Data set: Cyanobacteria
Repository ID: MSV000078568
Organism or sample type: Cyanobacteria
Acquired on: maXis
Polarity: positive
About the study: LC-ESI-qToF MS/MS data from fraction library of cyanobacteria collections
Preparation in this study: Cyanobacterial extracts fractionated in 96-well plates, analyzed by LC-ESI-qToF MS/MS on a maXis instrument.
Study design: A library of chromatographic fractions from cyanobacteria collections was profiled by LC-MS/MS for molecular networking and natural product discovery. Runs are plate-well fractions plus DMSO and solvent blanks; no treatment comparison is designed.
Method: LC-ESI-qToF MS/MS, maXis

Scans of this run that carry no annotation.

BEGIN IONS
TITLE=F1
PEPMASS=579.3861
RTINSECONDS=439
579.383 999
576.410 194
502.380 130
568.225 114
502.434 105
165.091 101
337.418 101
280.936 99
507.271 91
199.091 89
315.193 89
529.172 89
293.047 87
501.379 87
326.315 85
361.168 85
514.729 85
577.401 85
END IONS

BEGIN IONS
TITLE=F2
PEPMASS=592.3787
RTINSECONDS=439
592.378 999
553.281 536
238.086 110
226.953 100
424.003 100
480.257 100
521.251 100
453.729 99
476.866 99
345.171 91
374.274 91
179.114 87
442.729 86
367.240 84
565.340 84
465.232 82
551.759 82
589.868 82
END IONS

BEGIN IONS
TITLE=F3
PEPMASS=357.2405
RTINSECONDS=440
91.054 999
357.240 906
355.301 860
355.236 629
304.302 537
154.866 518
337.170 500
177.130 472
182.905 472
355.194 453
100.937 444
267.272 435
316.318 426
114.007 407
305.118 407
229.123 389
268.303 389
199.065 379
END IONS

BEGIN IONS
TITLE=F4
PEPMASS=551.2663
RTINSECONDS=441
551.265 999
461.230 162
463.209 153
464.217 129
113.066 120
504.881 119
533.254 90
524.800 85
548.898 85
124.079 84
435.217 84
495.181 82
414.834 79
116.026 77
388.206 77
493.247 77
465.209 75
549.307 75
END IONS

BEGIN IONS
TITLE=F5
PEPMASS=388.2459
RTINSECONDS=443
388.245 999
262.179 84
194.115 56
278.065 56
374.306 52
242.212 50
178.072 44
325.256 41
253.159 40
363.664 39
216.097 38
233.198 37
175.110 35
261.175 35
339.116 35
164.108 33
176.107 33
340.169 33
END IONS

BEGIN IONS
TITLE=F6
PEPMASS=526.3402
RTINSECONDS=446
526.339 999
522.598 117
524.393 113
134.093 87
502.184 85
481.401 84
510.711 79
523.980 79
489.117 75
95.044 72
524.819 72
509.412 71
515.864 71
524.267 71
105.071 68
428.757 68
133.106 66
254.142 66
END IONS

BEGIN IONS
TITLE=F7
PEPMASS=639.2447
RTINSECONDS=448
639.243 999
552.234 895
553.241 402
493.223 290
637.417 247
554.242 177
565.210 168
537.219 161
503.206 139
494.223 119
634.888 104
413.275 102
474.368 102
564.226 100
543.713 99
538.207 95
486.457 93
607.915 93
END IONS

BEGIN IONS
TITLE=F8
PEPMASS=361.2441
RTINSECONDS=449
361.245 999
281.140 101
251.062 94
231.107 92
212.094 89
226.948 89
287.157 83
179.040 78
192.959 76
259.121 75
358.360 70
228.970 69
289.160 69
359.367 69
210.062 66
319.227 62
302.161 61
317.150 61
END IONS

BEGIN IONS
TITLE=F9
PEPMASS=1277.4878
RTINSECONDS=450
639.244 999
640.248 379
552.232 140
641.247 139
374.304 57
553.251 56
612.258 52
611.247 49
812.491 37
374.340 35
524.249 35
488.425 33
557.266 33
1235.061 33
375.309 33
361.270 31
353.297 30
215.028 29
END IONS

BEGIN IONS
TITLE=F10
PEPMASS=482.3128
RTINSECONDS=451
482.315 999
269.123 98
464.019 88
130.154 86
409.280 86
480.541 86
479.850 81
480.716 81
480.368 79
107.087 76
342.187 76
287.140 74
351.186 74
273.199 73
262.115 71
424.191 69
439.186 69
457.326 68
END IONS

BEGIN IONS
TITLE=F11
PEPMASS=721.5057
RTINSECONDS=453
374.303 999
375.305 123
721.507 123
367.244 11
END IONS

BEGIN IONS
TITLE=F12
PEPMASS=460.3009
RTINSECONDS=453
460.299 999
374.302 77
406.687 67
108.082 66
449.829 64
457.299 64
232.127 62
305.192 61
380.215 61
166.092 59
355.068 59
441.194 59
356.186 57
458.779 57
180.956 56
226.040 56
242.977 56
365.195 56
END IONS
